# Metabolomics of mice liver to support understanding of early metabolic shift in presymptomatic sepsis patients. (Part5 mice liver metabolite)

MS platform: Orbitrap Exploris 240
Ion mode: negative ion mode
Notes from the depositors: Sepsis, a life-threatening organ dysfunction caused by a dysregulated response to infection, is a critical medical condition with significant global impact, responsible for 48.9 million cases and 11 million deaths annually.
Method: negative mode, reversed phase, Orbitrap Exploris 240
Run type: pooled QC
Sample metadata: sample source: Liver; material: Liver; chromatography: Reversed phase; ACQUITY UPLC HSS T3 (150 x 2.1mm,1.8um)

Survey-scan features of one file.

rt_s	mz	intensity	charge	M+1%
318	357.961	2.0e5	-	-
318	321.985	1.6e5	-	-
318	359.958	1.3e5	-	-
318	344.183	1.2e5	-	-
318	396.026	9.8e4	-	-
318	240.855	9.3e4	-	-
318	385.997	8.6e4	-	-
319	350.033	1.9e5	-	-
319	340.005	1.0e5	-	-
319	531.221	8.7e4	-	-
319	315.065	7.3e4	-	-
319	342.002	6.3e4	-	-
319	341.012	5.8e4	-	-
319	343.009	4.4e4	-	-
319	322.992	3.9e4	-	-
320	400.231	4.6e4	-	-
320	341.835	3.5e4	-	-
320	427.991	2.5e5	-	-
320	372.964	2.3e5	-	-
320	351.056	1.8e5	1	11
320	417.962	1.7e5	-	-
320	482.918	1.4e5	1	17
320	151.027	1.3e5	-	-
320	346.064	9.5e4	-	-
320	346.162	6.0e4	-	-
320	374.961	5.2e4	-	-
320	380.967	4.6e4	-	-
320	450.982	4.3e4	-	-
320	627.841	4.2e4	-	-
321	295.094	2.1e5	-	-
321	277.083	9.8e4	-	-
321	290.118	6.6e4	-	-
321	419.959	5.4e4	-	-
321	316.151	4.1e4	-	-
322	292.130	2.2e5	-	-
322	309.109	1.8e5	-	-
322	721.401	1.5e5	1	36
322	131.035	1.5e5	-	-
322	288.145	5.2e4	-	-
322	330.167	5.3e4	-	-
322	387.225	3.6e4	-	-
323	312.095	1.0e5	-	-
324	221.842	1.6e5	-	-
324	292.167	1.5e5	-	-
324	335.065	9.9e4	-	-
324	209.834	8.3e4	-	-
324	187.873	5.6e4	-	-
324	267.848	4.4e4	-	-
324	283.856	3.9e4	-	-
324	378.134	6.0e4	-	-
324	228.846	4.5e4	-	-
324	404.846	4.1e4	-	-
325	163.929	6.7e4	-	-
325	265.851	6.3e4	-	-
325	318.798	3.9e4	-	-
325	484.790	3.7e4	-	-
326	144.067	1.5e5	-	-
326	238.858	1.5e5	-	-
326	193.877	1.3e5	-	-
326	248.887	1.2e5	-	-
326	400.013	7.7e4	-	-
326	328.827	6.3e4	-	-
326	410.042	6.1e4	-	-
326	141.868	5.5e4	-	-
326	288.989	4.6e4	-	-
326	250.884	3.9e4	-	-
326	278.960	3.7e4	-	-
326	219.845	2.4e5	-	-
326	233.097	1.3e5	-	-
326	307.856	1.3e5	-	-
326	168.836	8.6e4	-	-
326	172.830	7.5e4	-	-
326	389.984	7.0e4	-	-
326	357.961	7.0e4	-	-
326	389.186	5.3e4	-	-
326	243.890	4.9e4	-	-
326	321.985	4.9e4	-	-
326	246.965	4.1e4	-	-
326	185.884	4.1e4	-	-
327	187.861	2.0e5	-	-
327	185.845	1.6e5	-	-
327	231.871	9.2e4	-	-
327	258.916	8.6e4	-	-
327	316.801	6.5e4	1	17
327	242.852	3.8e4	-	-
327	298.835	3.7e4	-	-
328	183.848	2.5e5	-	-
328	326.830	1.7e5	1	12
328	197.890	1.2e5	-	-
328	149.887	1.0e5	-	-
328	182.897	1.0e5	-	-
328	203.906	6.6e4	-	-
328	207.919	6.5e4	-	-
328	204.897	5.1e4	-	-
328	210.867	4.9e4	-	-
328	297.827	4.1e4	-	-
328	265.877	4.0e4	-	-
329	205.840	2.5e5	-	-
329	207.837	2.5e5	-	-
329	161.850	9.7e4	-	-
329	219.863	7.9e4	-	-
329	201.889	5.7e4	-	-
329	549.304	4.7e4	-	-
329	189.870	4.5e4	-	-
329	472.834	3.6e4	-	-
329	163.847	1.1e5	-	-
329	167.928	9.8e4	-	-
329	238.875	9.1e4	-	-
329	148.879	6.3e4	-	-
329	213.915	6.3e4	-	-
329	123.878	5.0e4	-	-
329	199.805	3.9e4	-	-
330	386.118	7.8e4	-	-
330	317.091	6.5e4	-	-
331	321.001	2.3e5	-	-
331	217.119	2.2e5	-	-
331	376.011	2.2e5	1	14
331	386.039	1.7e5	-	-
331	286.177	1.6e5	-	-
331	296.987	1.2e5	-	-
331	322.998	1.1e5	-	-
331	325.014	1.0e5	-	-
331	360.177	8.2e4	-	-
331	229.937	6.7e4	-	-
331	431.037	6.1e4	-	-
331	352.100	6.0e4	-	-
331	295.999	5.5e4	-	-
331	199.007	4.9e4	-	-
331	344.006	4.8e4	-	-
331	332.964	4.1e4	-	-
331	213.124	3.8e4	-	-
331	512.156	2.3e5	-	-
331	513.163	2.1e5	-	-
331	442.173	2.1e5	-	-
331	326.060	2.0e5	1	13
331	359.055	1.9e5	-	-
331	85.030	1.8e5	-	-
331	685.285	1.7e5	-	-
331	447.177	1.5e5	-	-
331	331.030	1.5e5	-	-
331	363.050	1.3e5	-	-
331	488.178	1.3e5	-	-
331	232.931	1.2e5	-	-
331	437.144	1.2e5	-	-
331	154.089	1.2e5	-	-
331	171.116	1.1e5	-	-
331	436.135	1.1e5	-	-
331	536.224	1.1e5	-	-
331	335.042	1.1e5	-	-
331	263.026	1.0e5	-	-
331	591.107	1.0e5	-	-
331	262.018	9.8e4	-	-
331	305.989	9.1e4	-	-
331	188.941	9.1e4	-	-
331	301.988	8.1e4	-	-
331	457.146	7.9e4	-	-
331	309.984	7.8e4	-	-
331	316.057	7.5e4	-	-
331	458.153	7.4e4	-	-
331	240.109	7.1e4	-	-
331	548.132	6.8e4	-	-
331	390.150	6.7e4	-	-
331	306.028	6.5e4	-	-
331	429.977	6.2e4	-	-
331	255.044	5.7e4	-	-
331	185.947	5.7e4	-	-
331	302.080	5.3e4	-	-
331	290.057	5.0e4	-	-
331	143.952	4.9e4	-	-
331	272.047	4.8e4	-	-
331	316.018	4.8e4	-	-
331	346.007	4.7e4	-	-
331	503.100	4.3e4	-	-
331	274.063	4.2e4	-	-
331	361.071	4.2e4	-	-
331	392.113	4.1e4	-	-
331	186.934	4.1e4	-	-
331	191.020	4.0e4	-	-
331	340.008	3.8e4	-	-
332	489.167	2.5e5	-	-
332	513.129	2.3e5	-	-
332	357.226	2.2e5	-	-
332	463.982	1.4e5	-	-
332	304.079	1.2e5	-	-
332	385.032	1.0e5	-	-
332	274.141	9.9e4	-	-
332	316.038	9.5e4	-	-
332	386.005	9.4e4	-	-
332	375.977	9.0e4	-	-
332	309.013	7.9e4	-	-
332	310.118	7.4e4	-	-
332	315.049	7.3e4	-	-
332	330.022	5.8e4	-	-
332	157.931	5.2e4	-	-
332	638.916	5.0e4	-	-
332	375.003	4.8e4	-	-
332	453.954	4.2e4	-	-
332	319.994	3.9e4	-	-
332	465.984	3.6e4	-	-
332	367.027	3.6e4	-	-
333	349.868	7.9e4	-	-
333	550.111	1.6e5	-	-
333	320.173	1.6e5	-	-
333	426.089	1.2e5	-	-
333	371.266	1.1e5	-	-
333	392.128	9.5e4	-	-
333	453.170	8.6e4	-	-
333	504.105	8.2e4	-	-
333	505.113	6.7e4	-	-
333	175.942	4.1e4	-	-
333	505.079	3.9e4	-	-
334	497.062	2.3e5	-	-
334	601.197	2.3e5	-	-
334	426.072	1.9e5	-	-
334	147.045	1.9e5	-	-
334	322.980	1.6e5	-	-
334	117.056	1.4e5	-	-
334	254.976	1.4e5	-	-
334	351.005	1.3e5	-	-
334	297.978	7.9e4	-	-
334	297.938	7.9e4	-	-
334	575.006	7.7e4	-	-
334	293.939	7.1e4	-	-
334	308.007	6.7e4	-	-
334	421.927	5.3e4	-	-
334	307.968	4.9e4	-	-
334	630.866	4.6e4	-	-
334	337.957	4.2e4	-	-
334	263.996	3.5e4	-	-
335	467.933	2.6e5	1	33
335	496.055	2.3e5	-	-
335	312.951	2.0e5	-	-
335	367.960	1.9e5	-	-
335	377.989	1.9e5	-	-
335	318.010	1.8e5	-	-
335	455.932	1.4e5	1	17
335	253.968	1.3e5	-	-
335	326.992	1.2e5	-	-
335	355.000	1.0e5	-	-
335	420.035	9.7e4	-	-
335	280.041	8.8e4	-	-
335	314.948	8.5e4	-	-
335	302.172	8.0e4	-	-
335	316.963	7.6e4	-	-
335	232.059	7.5e4	-	-
335	301.933	7.3e4	-	-
335	369.957	6.5e4	-	-
335	532.032	6.2e4	-	-
335	306.999	5.9e4	-	-
335	294.030	5.6e4	-	-
335	335.956	4.5e4	-	-
335	256.973	4.5e4	-	-
335	266.012	3.9e4	-	-
335	353.020	3.7e4	-	-
335	426.929	3.6e4	-	-
335	392.035	2.5e5	1	16
335	382.006	2.0e5	-	-
335	298.966	1.9e5	-	-
335	376.981	1.1e5	-	-
335	288.937	8.4e4	-	-
335	384.003	7.1e4	-	-
335	143.935	7.0e4	-	-
335	300.963	5.8e4	-	-
335	321.972	5.3e4	-	-
335	244.130	5.1e4	-	-
335	158.908	4.6e4	-	-
335	366.952	4.5e4	-	-
335	324.914	4.0e4	-	-
335	523.920	3.6e4	-	-
335	483.294	3.5e4	-	-
336	371.977	7.4e4	-	-
336	422.987	5.5e4	-	-
336	290.934	4.3e4	-	-
337	197.808	6.5e4	-	-
337	400.170	6.4e4	-	-
337	133.907	5.9e4	-	-
337	195.811	5.4e4	-	-
337	163.941	5.3e4	-	-
337	199.899	5.0e4	-	-
337	256.955	1.6e5	-	-
337	258.146	1.4e5	-	-
337	231.871	9.8e4	-	-
337	735.489	8.8e4	-	-
337	257.913	8.0e4	-	-
337	357.089	7.1e4	-	-
337	188.986	5.2e4	-	-
337	223.902	4.5e4	-	-
337	185.884	3.9e4	-	-
337	153.913	3.7e4	-	-
338	201.124	2.1e5	-	-
338	474.257	1.2e5	-	-
338	366.131	7.1e4	-	-
338	158.847	5.2e4	-	-
338	246.965	3.8e4	-	-
339	164.836	2.4e5	-	-
339	189.858	1.6e5	-	-
339	288.157	1.2e5	-	-
339	172.830	8.8e4	-	-
339	265.851	5.1e4	-	-
339	216.981	3.8e4	-	-
339	143.865	3.7e4	-	-
339	187.861	2.3e5	-	-
339	210.950	6.1e4	-	-
340	388.172	1.9e5	-	-
340	267.073	1.7e5	-	-
340	415.231	4.5e4	-	-
340	424.058	4.4e4	-	-
341	210.884	5.7e4	-	-
341	344.183	3.7e4	-	-
341	399.273	3.6e4	-	-
341	187.109	1.3e5	-	-
341	316.036	8.5e4	-	-
341	306.008	7.4e4	-	-
341	380.230	6.5e4	-	-
341	341.984	4.8e4	-	-
342	318.798	5.1e4	-	-
342	453.786	4.3e4	-	-
342	547.219	3.7e4	-	-
343	229.874	2.5e5	-	-
343	219.845	2.4e5	-	-
343	205.840	2.3e5	-	-
343	207.837	2.3e5	-	-
343	211.918	1.9e5	-	-
343	221.842	1.7e5	-	-
343	197.902	1.2e5	-	-
343	168.836	9.6e4	-	-
343	161.850	9.0e4	-	-
343	163.847	8.5e4	-	-
343	209.834	8.1e4	-	-
343	257.819	7.3e4	-	-
343	238.875	7.0e4	-	-
343	219.863	6.7e4	-	-
343	213.915	6.6e4	-	-
343	255.822	6.6e4	-	-
343	129.867	6.4e4	-	-
343	921.965	5.6e4	2	79
343	228.846	5.2e4	-	-
343	246.098	5.1e4	-	-
343	187.873	5.1e4	-	-
343	248.903	4.6e4	-	-
343	332.183	4.5e4	-	-
343	293.885	4.4e4	-	-
343	224.896	4.1e4	-	-
343	123.878	4.0e4	-	-
343	157.899	3.6e4	-	-
344	170.833	1.3e5	-	-
344	240.855	1.1e5	-	-
344	231.135	9.9e4	-	-
344	346.162	7.4e4	-	-
344	275.880	5.3e4	-	-
344	185.845	1.9e5	-	-
345	238.858	1.7e5	-	-
345	371.266	7.3e4	-	-
345	338.136	6.5e4	-	-
345	201.889	6.0e4	-	-
345	141.868	5.9e4	-	-
345	210.867	5.5e4	-	-
345	297.827	4.6e4	-	-
345	199.887	4.5e4	-	-
345	242.852	4.3e4	-	-
345	360.177	4.2e4	-	-
345	298.835	4.2e4	-	-
345	340.836	3.6e4	-	-
346	727.343	7.9e4	-	-
346	279.135	2.2e5	-	-
346	273.109	8.3e4	-	-
346	543.327	5.2e4	-	-
346	277.120	4.2e4	-	-
347	358.198	1.3e5	1	21
347	421.209	1.2e5	-	-
347	471.294	5.5e4	-	-
347	385.008	4.1e4	-	-
348	308.989	2.4e5	-	-
348	272.023	2.4e5	-	-
348	259.130	2.2e5	1	12
348	344.965	1.9e5	-	-
348	317.021	1.8e5	-	-
348	318.029	1.6e5	-	-
348	281.099	1.5e5	-	-
348	526.103	1.4e5	-	-
348	288.067	1.3e5	-	-
348	417.953	1.1e5	-	-
348	286.091	9.4e4	-	-
348	407.924	8.8e4	-	-
348	366.982	8.7e4	-	-
348	386.016	8.3e4	-	-
348	370.995	7.0e4	-	-
348	244.100	6.2e4	-	-
348	329.998	5.9e4	-	-
348	331.006	5.9e4	-	-
348	378.945	5.3e4	-	-
348	380.942	5.2e4	-	-
348	402.980	5.2e4	-	-
348	304.996	5.1e4	-	-
348	371.947	4.9e4	-	-
348	146.082	4.9e4	-	-
348	347.970	4.3e4	-	-
348	367.003	4.2e4	-	-
348	365.975	4.2e4	-	-
348	242.061	3.8e4	-	-
